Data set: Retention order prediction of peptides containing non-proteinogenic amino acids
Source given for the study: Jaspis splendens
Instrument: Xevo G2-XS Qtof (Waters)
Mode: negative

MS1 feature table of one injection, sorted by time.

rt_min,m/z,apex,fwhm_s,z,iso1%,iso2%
13.87,217.860,3.2e2,1,1,25,-
13.87,235.932,3.1e2,1,-,-,-
13.88,102.955,3.2e2,1,-,-,-
13.88,190.932,2.9e2,1,-,-,-
13.89,217.862,2.7e2,1,-,-,-
13.89,190.925,3.7e2,2,-,-,-
13.91,235.929,4.0e2,2,-,-,-
13.92,263.867,3.0e2,2,-,-,-
13.92,307.858,3.9e2,3,-,-,-
13.93,145.930,4.2e2,3,-,-,-
13.93,101.941,2.8e2,1,-,-,-
13.94,352.859,2.4e2,2,-,-,-
13.95,190.925,3.9e2,1,-,-,-
13.95,101.943,3.1e2,1,-,-,-
13.95,145.931,5.0e2,2,-,-,-
13.95,235.932,2.4e2,2,-,-,-
13.96,101.941,4.0e2,1,-,-,-
13.97,145.930,3.4e2,1,-,-,-
13.97,146.942,6.8e2,1,-,-,-
13.97,262.862,2.7e2,2,-,-,-
13.97,262.856,2.8e2,2,-,-,-
13.98,307.858,5.0e2,3,-,-,-
13.99,217.861,3.3e2,1,-,-,-
13.99,102.952,6.3e2,2,-,-,-
14.00,352.859,2.8e2,1,-,-,-
14.01,145.931,5.4e2,1,-,-,-
14.01,307.850,3.7e2,2,1,16,-
14.01,190.926,3.2e2,2,-,-,-
14.02,101.940,2.6e2,3,-,-,-
14.04,102.942,2.9e2,2,-,-,-
14.04,263.867,2.9e2,2,-,-,-
14.04,146.943,3.7e2,3,-,-,-
14.05,217.857,3.8e2,1,-,-,-
14.06,235.924,3.4e2,1,-,-,-
14.06,101.939,3.2e2,2,-,-,-
14.06,262.859,2.9e2,1,-,-,-
14.06,101.942,3.1e2,4,-,-,-
14.07,190.930,3.7e2,2,-,-,-
14.07,263.863,2.3e2,1,-,-,-
14.07,145.930,4.3e2,1,-,-,-
14.07,352.852,3.8e2,1,-,-,-
14.07,145.934,4.6e2,0,-,-,-
14.07,235.927,3.3e2,1,-,-,-
14.07,307.862,3.1e2,1,-,-,-
14.08,146.933,4.0e2,2,1,15,-
14.09,145.935,5.5e2,1,-,-,-
14.09,307.853,4.4e2,4,-,-,-
14.09,190.927,2.3e2,1,-,-,-
14.10,101.940,3.3e2,3,-,-,-
14.11,235.926,3.4e2,1,-,-,-
14.11,190.924,3.2e2,0,-,-,-
14.11,307.857,4.4e2,1,-,-,-
14.12,102.952,4.3e2,1,-,-,-
14.13,217.859,2.8e2,2,-,-,-
14.14,146.938,5.3e2,2,-,-,-
14.14,352.850,2.5e2,2,-,-,-
14.14,307.861,5.3e2,0,-,-,-
14.15,145.927,3.3e2,2,-,-,-
14.16,145.930,6.2e2,1,-,-,-
14.16,101.943,3.2e2,1,-,-,-
14.16,146.935,2.9e2,1,-,-,-
14.17,235.930,3.3e2,1,-,-,-
14.17,307.850,2.6e2,2,-,-,-
14.17,352.852,2.4e2,1,-,-,-
14.18,207.929,2.4e2,1,-,-,-
14.19,190.929,2.5e2,1,-,-,-
14.19,145.928,3.5e2,1,-,-,-
14.19,235.931,2.8e2,1,-,-,-
14.19,217.859,2.6e2,2,-,-,-
14.19,146.937,4.5e2,4,-,-,-
14.21,145.933,4.7e2,2,-,-,-
14.21,235.927,3.5e2,1,-,-,-
14.22,145.930,4.5e2,1,-,-,-
14.23,102.948,3.5e2,1,-,-,-
14.23,101.938,2.9e2,1,-,-,-
14.24,145.928,3.5e2,2,-,-,-
14.24,235.930,2.9e2,1,-,-,-
14.24,190.927,2.7e2,1,-,-,-
14.24,145.933,6.6e2,2,-,-,-
14.25,352.851,2.8e2,1,-,-,-
14.25,235.927,2.8e2,3,-,-,-
14.27,146.947,2.9e2,1,-,-,-
14.28,102.949,3.9e2,1,-,-,-
14.28,352.854,2.9e2,1,-,-,-
14.30,307.858,3.9e2,3,-,-,-
14.30,235.920,2.4e2,1,-,-,-
14.30,101.942,3.2e2,0,-,-,-
14.30,235.925,3.6e2,1,-,-,-
14.31,146.937,4.8e2,4,-,-,-
14.32,190.929,2.6e2,1,-,-,-
14.32,145.930,5.1e2,7,-,-,-
14.32,146.934,2.4e2,1,-,-,-
14.33,102.945,4.5e2,1,-,-,-
14.33,262.855,2.6e2,1,-,-,-
14.34,101.941,3.4e2,3,-,-,-
14.34,235.931,2.9e2,1,-,-,-
14.36,235.925,3.7e2,1,-,-,-
14.37,101.940,3.1e2,0,-,-,-
14.37,352.857,2.9e2,1,1,25,-
14.37,146.940,3.4e2,4,-,-,-
14.37,145.934,5.2e2,2,-,-,-
14.38,352.864,2.8e2,1,-,-,-
14.38,102.945,3.2e2,2,-,-,-
14.38,235.917,2.3e2,1,-,-,-
14.38,235.927,3.1e2,2,-,-,-
14.39,102.950,4.3e2,2,-,-,-
14.39,307.855,3.3e2,2,-,-,-
14.39,101.939,2.9e2,2,-,-,-
14.40,145.937,3.0e2,2,-,-,-
14.40,101.943,2.8e2,1,-,-,-
14.41,146.937,3.5e2,3,-,-,-
14.41,235.922,2.3e2,1,-,-,-
14.42,352.848,2.8e2,2,-,-,-
14.42,101.939,3.7e2,2,-,-,-
14.44,307.857,3.8e2,0,-,-,-
14.44,352.858,3.6e2,1,-,-,-
14.44,145.931,5.9e2,1,-,-,-
14.44,235.929,3.5e2,1,-,-,-
14.45,102.948,3.3e2,3,-,-,-
14.45,352.845,2.5e2,1,-,-,-
14.45,101.944,2.4e2,2,-,-,-
14.46,145.925,3.0e2,1,-,-,-
14.46,101.938,2.7e2,1,-,-,-
14.46,307.848,2.4e2,1,-,-,-
14.47,352.847,2.4e2,1,-,-,-
14.48,307.860,2.9e2,2,-,-,-
14.49,235.926,2.8e2,1,-,-,-
14.49,307.854,2.5e2,1,-,-,-
14.49,145.929,5.9e2,3,-,-,-
14.50,217.858,2.7e2,1,-,-,-
14.51,101.937,2.7e2,1,-,-,-
14.51,235.927,3.8e2,0,-,-,-
14.51,101.941,2.9e2,1,-,-,-
14.51,262.858,2.9e2,1,-,-,-
14.51,145.933,4.1e2,1,-,-,-
14.53,145.937,4.1e2,3,-,-,-
14.53,235.929,2.8e2,3,-,-,-
14.56,352.861,3.2e2,2,-,-,-
14.58,235.927,2.8e2,1,-,-,-
14.58,146.934,3.9e2,1,-,-,-
14.58,352.855,3.3e2,1,-,-,-
14.58,101.943,3.1e2,2,-,-,-
14.59,145.930,5.1e2,2,-,-,-
14.59,235.930,4.6e2,1,-,-,-
14.59,146.943,3.1e2,1,-,-,-
14.59,307.856,3.6e2,2,-,-,-
14.60,101.942,2.9e2,1,-,-,-
14.61,101.938,2.5e2,2,-,-,-
14.61,307.860,2.7e2,1,1,31,-
14.62,235.925,3.1e2,0,-,-,-
14.62,146.939,4.5e2,6,-,-,-
14.62,101.942,3.2e2,1,-,-,-
14.62,102.950,3.9e2,2,-,-,-
14.63,217.859,2.6e2,1,-,-,-
14.64,352.854,3.2e2,3,-,-,-
14.64,307.867,2.5e2,1,-,-,-
14.65,146.934,2.4e2,1,-,-,-
14.67,101.943,3.1e2,0,-,-,-
14.67,235.924,3.1e2,1,-,-,-
14.67,352.854,3.3e2,2,-,-,-
14.68,190.931,3.3e2,1,-,-,-
14.68,146.939,4.0e2,2,-,-,-
14.68,102.947,3.4e2,1,-,-,-
14.68,263.863,3.0e2,1,-,-,-
14.69,145.931,5.5e2,3,-,-,-
14.69,101.939,3.3e2,3,-,-,-
14.70,146.935,3.8e2,3,-,-,-
14.71,145.933,4.5e2,2,-,-,-
14.71,307.863,3.2e2,1,-,-,-
14.72,235.930,3.1e2,1,-,-,-
14.72,102.952,2.7e2,1,-,-,-
14.72,145.926,2.4e2,1,-,-,-
14.73,307.856,3.2e2,1,-,-,-
14.73,101.945,2.9e2,0,-,-,-
14.73,235.932,2.5e2,1,-,-,-
14.74,190.930,3.3e2,1,-,-,-
14.75,235.925,4.2e2,2,-,-,-
14.75,101.943,3.0e2,1,-,-,-
14.75,101.939,3.2e2,1,-,-,-
14.75,352.855,4.1e2,1,-,-,-
14.76,101.945,2.3e2,1,-,-,-
14.76,102.948,4.2e2,1,-,-,-
14.76,352.861,3.1e2,1,-,-,-
14.76,146.948,2.6e2,1,-,-,-
14.76,101.940,3.8e2,2,-,-,-
14.76,146.939,3.4e2,3,-,-,-
14.77,207.935,2.4e2,1,-,-,-
14.77,307.856,3.1e2,1,-,-,-
14.77,217.871,2.4e2,1,-,-,-
14.79,102.948,5.1e2,3,-,-,-
14.79,352.853,3.8e2,2,-,-,-
14.80,235.923,2.7e2,1,-,-,-
14.80,145.930,5.3e2,3,-,-,-
14.81,102.950,2.8e2,1,-,-,-
14.82,145.936,4.6e2,0,-,-,-
14.82,146.938,3.7e2,2,-,-,-
14.83,307.855,3.0e2,2,-,-,-
14.83,352.846,2.6e2,1,-,-,-
14.83,190.922,2.5e2,1,-,-,-
14.84,146.933,2.9e2,2,-,-,-
